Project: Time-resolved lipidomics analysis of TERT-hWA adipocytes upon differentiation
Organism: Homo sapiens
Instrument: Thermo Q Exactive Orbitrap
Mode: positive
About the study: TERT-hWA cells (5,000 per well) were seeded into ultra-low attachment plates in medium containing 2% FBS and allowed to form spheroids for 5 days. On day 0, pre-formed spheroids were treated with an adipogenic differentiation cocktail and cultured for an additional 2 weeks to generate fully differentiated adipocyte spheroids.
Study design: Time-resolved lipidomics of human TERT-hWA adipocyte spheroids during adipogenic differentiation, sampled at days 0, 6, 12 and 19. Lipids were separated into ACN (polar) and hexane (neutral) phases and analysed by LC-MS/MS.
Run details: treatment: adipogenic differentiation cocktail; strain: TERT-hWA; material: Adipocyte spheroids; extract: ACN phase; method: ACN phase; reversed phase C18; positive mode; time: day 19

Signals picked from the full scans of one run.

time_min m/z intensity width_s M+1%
17.31 274.189 3.7e4 16 -
17.31 688.522 3.7e4 16 -
17.35 268.155 6.3e4 612 -
17.35 341.195 4.4e4 168 -
17.40 446.889 8.9e4 861 -
17.40 328.249 4.1e4 32 -
17.48 764.678 1.3e5 29 49
17.48 769.633 1.2e5 29 50
17.48 738.663 1.0e5 13 -
17.48 743.617 8.4e4 16 -
17.48 563.822 4.1e4 48 -
17.48 765.579 3.9e4 16 -
17.53 393.288 5.2e4 37 -
17.57 295.943 4.8e4 35 -
17.57 276.181 4.5e4 80 -
17.57 489.877 4.4e4 13 -
17.62 402.825 4.5e4 56 -
17.62 338.232 4.5e4 77 -
17.62 381.341 4.3e4 91 -
17.62 329.194 3.9e4 35 -
17.62 544.893 3.8e4 24 -
17.66 271.227 5.3e4 146 -
17.66 276.119 4.0e4 37 -
17.66 439.873 3.6e4 32 -
17.66 761.824 3.4e4 16 -
17.71 421.889 4.5e4 104 -
17.71 344.186 4.0e4 13 -
17.75 301.163 3.8e4 53 -
17.75 563.371 3.7e4 32 -
17.79 1032.774 4.7e4 29 -
17.84 319.285 4.6e4 115 -
17.84 273.139 4.5e4 53 -
17.84 582.864 4.1e4 37 -
17.84 315.150 3.7e4 19 -
17.88 258.207 4.8e4 141 -
17.88 289.142 4.2e4 35 -
17.88 572.436 3.8e4 24 -
17.93 1128.318 1.1e5 11 109
17.93 441.211 4.1e4 32 -
17.93 322.296 4.0e4 51 -
17.97 536.804 4.9e4 58 -
17.97 300.254 4.8e4 53 -
17.97 470.813 4.4e4 40 -
17.97 555.178 4.3e4 30 -
17.97 289.178 3.9e4 56 -
18.02 311.221 4.5e4 83 -
18.02 369.298 4.3e4 21 -
18.02 606.788 3.6e4 32 -
18.06 300.114 4.9e4 115 -
18.06 279.121 4.6e4 88 -
18.06 295.190 3.6e4 21 -
18.10 375.214 5.2e4 277 -
18.10 604.791 4.5e4 27 -
18.15 337.163 4.5e4 43 -
18.15 400.828 4.4e4 56 -
18.15 274.189 4.4e4 40 -
18.15 432.919 4.2e4 37 -
18.15 318.119 3.9e4 19 -
18.20 896.799 1.1e5 808 -
18.20 264.929 9.4e4 847 -
18.20 400.904 5.6e4 447 -
18.20 536.879 4.4e4 131 -
18.20 349.237 3.6e4 19 -
18.24 326.254 4.3e4 72 -
18.24 285.243 4.3e4 141 -
18.28 974.815 7.1e4 712 -
18.28 1042.803 4.3e4 45 -
18.28 283.176 4.2e4 77 -
18.33 377.269 4.4e4 19 -
18.33 346.032 4.0e4 83 -
18.38 562.521 4.2e4 22 -
18.38 315.150 3.8e4 19 -
18.42 468.891 5.1e4 505 -
18.42 328.248 4.7e4 43 -
18.42 507.861 4.0e4 35 -
18.46 389.347 4.9e4 390 -
18.46 495.835 4.4e4 50 -
18.51 803.545 4.6e4 226 -
18.51 351.178 4.1e4 67 -
18.51 283.973 4.1e4 48 -
18.55 273.139 4.1e4 16 -
18.60 787.623 6.3e4 11 -
18.60 309.284 4.7e4 149 -
18.69 276.181 5.9e4 120 -
18.69 431.239 4.6e4 21 -
18.69 346.032 4.5e4 16 -
18.69 703.867 4.4e4 32 -
18.69 344.035 4.2e4 45 -
18.69 353.194 3.9e4 72 -
18.73 378.901 8.9e4 911 -
18.73 330.170 5.7e4 343 -
18.73 322.296 4.5e4 58 -
18.73 601.473 4.2e4 85 -
18.73 288.225 3.9e4 21 -
18.77 278.132 5.5e4 160 -
18.77 283.176 4.5e4 32 -
18.77 315.150 4.3e4 24 -
18.77 463.132 4.0e4 19 -
18.82 462.147 7.3e4 173 -
18.82 402.825 4.6e4 35 -
18.82 265.105 4.3e4 157 -
18.82 305.172 4.0e4 29 -
18.82 563.371 3.8e4 29 -
18.86 409.272 5.5e4 479 -
18.86 456.231 5.1e4 343 -
18.86 253.105 4.4e4 50 -
18.86 470.813 4.1e4 32 -
18.86 267.232 3.7e4 16 -
18.86 301.163 3.7e4 21 -
18.91 258.171 5.7e4 261 -
18.91 295.943 5.6e4 77 -
18.91 427.246 5.3e4 437 -
18.91 399.200 4.6e4 146 -
18.91 368.872 4.4e4 24 -
18.91 374.327 3.7e4 29 -
18.95 430.244 1.8e5 954 -
18.95 305.252 5.7e4 173 -
18.95 341.195 4.8e4 106 -
18.95 562.521 4.2e4 19 -
18.95 350.218 4.0e4 75 -
18.95 296.207 3.8e4 24 -
18.95 343.116 3.6e4 13 -
19.00 279.121 5.3e4 29 -
19.00 536.804 4.3e4 42 -
19.00 358.854 4.1e4 32 -
19.08 271.033 7.6e4 824 -
19.08 322.223 4.9e4 106 -
19.08 402.358 4.7e4 165 -
19.08 311.221 4.6e4 27 -
19.08 339.179 3.9e4 29 -
19.13 455.314 5.3e4 457 -
19.13 628.194 4.6e4 112 -
19.13 373.221 4.2e4 11 -
19.13 300.254 4.0e4 29 -
19.17 285.169 4.8e4 83 -
19.17 289.178 4.5e4 43 -
19.17 348.202 4.1e4 13 -
19.17 279.194 3.9e4 24 -
19.22 489.877 4.2e4 21 -
19.22 613.184 4.1e4 27 -
19.26 538.801 5.3e4 53 -
19.26 555.177 4.7e4 19 -
19.26 693.838 3.8e4 19 -
19.26 318.228 3.8e4 13 -
19.31 838.840 1.6e5 847 -
19.31 332.916 5.8e4 609 -
19.31 309.284 5.0e4 61 -
19.35 558.858 1.5e5 911 -
19.35 330.264 4.4e4 21 -
19.35 369.298 4.2e4 27 -
19.35 379.253 4.0e4 21 -
19.39 359.241 1.9e5 819 -
19.39 867.685 1.5e5 16 54
19.39 625.851 4.2e4 43 -
19.39 285.965 3.9e4 40 -
19.48 845.800 5.2e4 85 -
19.53 514.877 6.5e4 688 -
19.53 427.847 5.4e4 149 -
19.53 1032.774 5.3e4 107 -
19.53 368.426 4.8e4 56 -
19.53 274.189 4.2e4 40 -
19.57 291.194 4.9e4 56 -
19.57 352.234 4.6e4 16 -
19.57 321.241 4.2e4 117 -
19.57 301.163 4.2e4 24 -
19.62 400.828 5.0e4 82 -
19.62 556.944 4.5e4 106 -
19.66 705.584 1.5e5 24 54
19.66 700.628 1.1e5 21 44
19.66 903.742 1.0e5 21 67
19.66 310.913 6.7e4 797 -
19.66 421.889 5.5e4 90 -
19.66 470.247 4.9e4 144 -
19.66 258.207 4.8e4 66 -
19.66 283.973 4.5e4 24 -
19.70 898.790 1.2e5 21 59
19.70 906.827 9.9e4 741 -
19.70 393.289 8.3e4 91 -
19.70 567.893 7.2e4 850 -
19.70 384.348 4.8e4 35 -
19.70 438.349 4.7e4 43 -
19.75 399.250 5.9e4 346 -
19.75 544.892 4.6e4 21 -
19.75 693.837 4.2e4 58 -
19.79 872.771 1.1e5 29 64
19.84 768.709 1.2e5 16 61
19.84 877.727 1.1e5 35 64
19.84 773.664 1.1e5 16 -
19.88 279.180 4.8e4 104 -
19.88 582.595 3.9e4 11 -
19.93 964.786 9.0e4 786 -
19.93 298.246 4.1e4 35 -
19.97 625.850 5.0e4 80 -
19.97 888.767 4.6e4 24 -
20.01 253.105 5.0e4 24 -
20.01 352.234 4.4e4 21 -
20.06 495.835 5.7e4 35 -
20.06 468.816 5.4e4 186 -
20.06 429.320 5.2e4 245 -
20.06 368.292 4.8e4 88 -
20.06 536.804 4.8e4 40 -
20.06 448.351 4.7e4 90 -
20.06 287.962 4.3e4 35 -
20.06 288.226 4.2e4 21 -
20.06 760.585 4.2e4 35 -
20.10 355.173 4.1e4 37 -
20.15 672.526 5.4e4 43 -
20.19 400.828 4.8e4 53 -
20.19 582.863 4.5e4 45 -
20.19 371.101 4.3e4 16 -
20.23 326.254 5.4e4 53 -
20.23 300.181 5.0e4 56 -
20.23 286.274 4.5e4 27 -
20.23 601.472 4.0e4 53 -
20.23 319.285 3.9e4 37 -
20.28 480.159 5.4e4 317 -
20.32 1032.774 5.3e4 42 -
20.37 268.199 4.2e4 19 -
20.37 318.119 4.2e4 45 -
20.37 373.221 4.1e4 21 -
20.41 344.035 4.8e4 48 -
20.41 638.657 4.0e4 24 -
20.41 665.461 3.9e4 37 -
20.41 322.296 3.8e4 24 -
20.46 350.218 4.4e4 27 -
20.46 464.294 4.2e4 42 -
20.46 283.176 4.1e4 42 -
20.46 364.931 3.9e4 13 -
20.50 389.347 5.8e4 80 -
20.50 301.163 4.9e4 42 -
20.54 489.877 5.1e4 74 -
20.54 427.847 5.0e4 45 -
20.54 300.254 4.7e4 61 -
20.59 900.803 1.9e5 19 78
20.59 777.814 6.2e4 837 -
20.59 468.891 4.5e4 21 -
20.59 286.275 4.1e4 21 -
20.63 291.157 4.7e4 40 -
20.68 628.194 4.7e4 74 -
20.72 895.717 8.5e4 40 -
20.72 304.212 4.6e4 50 -
20.77 750.795 1.0e5 863 -
20.77 830.809 5.8e4 183 -
20.77 295.943 5.4e4 104 -
20.77 315.150 5.4e4 130 -
20.77 606.788 4.4e4 24 -
20.77 954.757 4.3e4 29 -
20.81 851.785 7.2e4 21 -
20.85 455.314 5.3e4 93 -
20.85 421.889 4.6e4 40 -
20.90 735.540 7.2e4 13 74
20.90 427.847 5.0e4 34 -
20.90 328.249 4.8e4 29 -
20.90 348.202 4.4e4 29 -
20.94 319.285 4.2e4 32 -
20.94 590.398 3.7e4 27 -
20.99 352.103 6.6e4 805 -
20.99 817.670 6.2e4 11 -
20.99 468.891 5.5e4 40 -
20.99 274.189 4.7e4 69 -
20.99 470.813 4.6e4 125 -
21.03 562.521 5.1e4 64 -
21.08 828.811 1.6e5 858 -
21.08 845.800 4.4e4 53 -
21.12 353.194 4.2e4 21 -
21.12 368.292 3.8e4 21 -
21.25 762.821 7.6e4 882 -
21.25 321.241 4.8e4 82 -
21.25 253.105 4.5e4 24 -
21.25 357.204 4.4e4 29 -
21.30 276.217 5.3e4 380 -
21.30 374.327 4.6e4 37 -
21.30 350.218 4.5e4 29 -
21.30 329.195 4.2e4 21 -
21.34 556.944 5.4e4 72 -
21.34 601.472 5.2e4 16 -
21.34 448.351 4.7e4 66 -
21.39 274.189 5.0e4 32 -
21.39 563.822 4.9e4 32 -
21.39 285.169 4.7e4 114 -
21.39 257.212 4.2e4 16 -
21.47 923.748 9.0e4 19 51
21.47 563.371 4.6e4 37 -
21.47 283.973 4.5e4 45 -
21.52 810.754 7.5e4 61 -
21.52 305.246 7.2e4 701 -
21.52 429.320 5.3e4 66 -
21.52 289.141 5.1e4 24 -
21.52 464.294 4.8e4 35 -
21.52 341.267 4.2e4 16 -
21.56 288.226 5.9e4 114 -
21.56 400.903 5.3e4 101 -
21.56 709.516 4.2e4 19 -
21.56 400.298 4.1e4 32 -
21.61 626.846 1.3e5 895 -
21.61 409.272 5.4e4 135 -
21.61 1032.775 5.2e4 58 -
21.61 628.194 4.8e4 50 -
21.65 897.732 1.4e5 19 59
21.65 672.527 5.0e4 80 -
21.65 389.346 4.9e4 24 -
21.65 855.829 4.8e4 40 -
21.65 353.194 4.7e4 16 -
21.65 346.032 4.6e4 114 -
21.69 693.837 5.1e4 34 -
21.69 830.809 4.8e4 82 -
21.74 462.147 7.1e4 173 -
21.74 289.178 5.4e4 61 -
21.78 820.779 5.4e4 252 -
21.78 833.244 4.5e4 29 -
21.83 871.716 1.3e5 19 56
21.83 322.296 4.6e4 64 -
21.83 385.293 4.6e4 32 -
21.87 265.105 5.1e4 90 -
21.92 352.234 4.9e4 127 -
21.92 408.231 4.9e4 42 -
21.92 268.155 4.5e4 40 -
21.96 344.035 4.7e4 40 -
21.96 291.157 4.6e4 37 -
21.96 568.325 4.4e4 21 -
21.96 638.657 4.4e4 24 -
21.96 253.105 4.4e4 77 -
21.96 374.327 4.2e4 32 -
22.01 719.855 8.8e4 847 -
22.01 635.880 5.0e4 143 -
22.01 441.211 4.8e4 53 -
22.01 371.885 4.5e4 32 -
22.01 329.194 4.4e4 69 -
22.01 432.919 4.2e4 66 -
22.05 613.184 4.7e4 24 -
22.05 601.473 4.6e4 16 -
22.05 381.341 4.5e4 32 -
22.09 538.801 5.3e4 48 -
22.09 606.788 5.1e4 37 -
22.09 563.822 4.9e4 72 -
22.09 560.424 4.8e4 45 -
22.09 263.082 4.3e4 50 -
22.09 378.322 4.2e4 24 -
22.14 326.254 4.8e4 58 -
22.14 344.207 3.7e4 29 -
22.18 787.842 6.4e4 765 -
22.18 295.190 4.3e4 35 -
22.23 288.217 6.2e4 902 -
22.23 555.177 4.6e4 56 -
22.23 612.879 4.4e4 13 -
22.23 463.131 4.4e4 74 -
22.23 615.581 4.3e4 21 -
22.27 583.880 1.5e5 863 -
22.27 684.804 8.4e4 863 -
22.27 1032.773 4.5e4 93 -
22.32 504.361 4.7e4 35 -
22.36 400.298 5.2e4 37 -
22.40 480.159 6.1e4 72 -
22.40 368.292 4.9e4 43 -
22.40 628.194 4.8e4 29 -
22.40 300.114 4.6e4 16 -
22.45 258.207 5.2e4 58 -
22.45 489.877 4.9e4 40 -
22.45 381.341 4.7e4 45 -
22.45 693.837 4.2e4 24 -
22.49 641.839 9.1e4 892 -
22.49 267.232 4.8e4 40 -
22.54 407.279 5.5e4 29 -
22.54 421.889 5.0e4 74 -
22.54 252.051 4.8e4 35 -
22.54 954.756 4.7e4 40 -
22.54 391.258 3.8e4 13 -
22.58 319.285 5.0e4 98 -
22.58 365.194 3.8e4 21 -
22.63 289.178 4.7e4 48 -
22.71 310.201 5.9e4 212 -
22.71 348.202 5.1e4 56 -
22.71 355.173 4.8e4 29 -
22.76 818.782 7.9e4 780 -
22.76 909.790 7.4e4 40 78
22.76 409.272 5.6e4 69 -
22.76 298.246 4.9e4 61 -
22.76 379.253 4.8e4 82 -
22.76 268.199 4.5e4 32 -
22.76 276.145 4.3e4 48 -
22.80 651.868 1.1e5 855 -
22.80 499.906 9.0e4 898 -
22.80 332.916 5.5e4 72 -
22.80 375.215 5.1e4 53 -
22.85 431.918 1.2e5 898 -
22.85 904.833 7.9e4 40 65
22.89 886.769 6.4e4 717 -
22.89 307.304 4.4e4 27 -
22.93 694.833 9.3e4 895 -
22.93 261.131 6.6e4 771 -
22.93 263.082 5.2e4 19 -
22.98 538.146 5.6e4 101 -
22.98 285.169 5.6e4 106 -
22.98 470.813 5.3e4 151 -
22.98 367.210 4.9e4 40 -
22.98 384.348 4.8e4 42 -
22.98 803.544 4.7e4 48 -
23.02 385.293 5.3e4 24 -
23.02 659.514 4.2e4 35 -
23.02 688.521 4.0e4 16 -
